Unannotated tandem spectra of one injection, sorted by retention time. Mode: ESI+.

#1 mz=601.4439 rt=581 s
+++ > 40 %: 601.446. ++ 10–40 %: 215.977, 226.946, 243.939, 307.834, 317.172, 421.349, 542.389, 559.313, 598.917.

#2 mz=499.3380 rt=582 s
+++ > 40 %: 226.951. ++ 10–40 %: 90.974, 139.175, 143.980, 158.963, 168.938, 294.941, 429.316, 453.992, 483.536.

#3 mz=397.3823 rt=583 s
+++ > 40 %: 175.150, 395.221, 397.379. ++ 10–40 %: 171.813, 195.202, 203.179, 285.247, 299.220, 311.205, 379.306.

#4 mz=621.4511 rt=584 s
+++ > 40 %: 621.446. ++ 10–40 %: 102.098, 255.984, 277.181, 294.932, 577.375, 588.408, 618.446, 619.448, 619.460.

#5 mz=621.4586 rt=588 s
+++ > 40 %: 311.301, 352.905, 365.146, 529.255, 541.898, 550.410, 566.884, 584.418, 619.446, 619.778.

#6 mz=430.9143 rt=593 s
+++ > 40 %: 226.951. ++ 10–40 %: 90.977, 171.068, 294.945, 297.001, 365.150. + ≤ 10 %: 158.962, 227.956, 362.936, 429.345.

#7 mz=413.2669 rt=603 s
+++ > 40 %: 413.264. ++ 10–40 %: 105.066, 112.012, 170.013, 189.007, 215.924, 375.252, 387.240, 389.268, 389.731.

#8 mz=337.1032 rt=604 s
+++ > 40 %: 337.103. ++ 10–40 %: 303.741. + ≤ 10 %: 181.026, 245.076, 261.269, 315.236, 319.000, 319.170, 322.268, 330.086.

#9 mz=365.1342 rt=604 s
+++ > 40 %: 365.135. ++ 10–40 %: 313.743, 322.765, 323.223, 341.249. + ≤ 10 %: 91.056, 304.253, 311.722, 313.316, 334.749.

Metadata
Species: Homo sapiens
MS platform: maXis
Preparation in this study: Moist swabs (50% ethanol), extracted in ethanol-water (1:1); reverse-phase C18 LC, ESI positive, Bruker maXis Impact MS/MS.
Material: skin swab
Study: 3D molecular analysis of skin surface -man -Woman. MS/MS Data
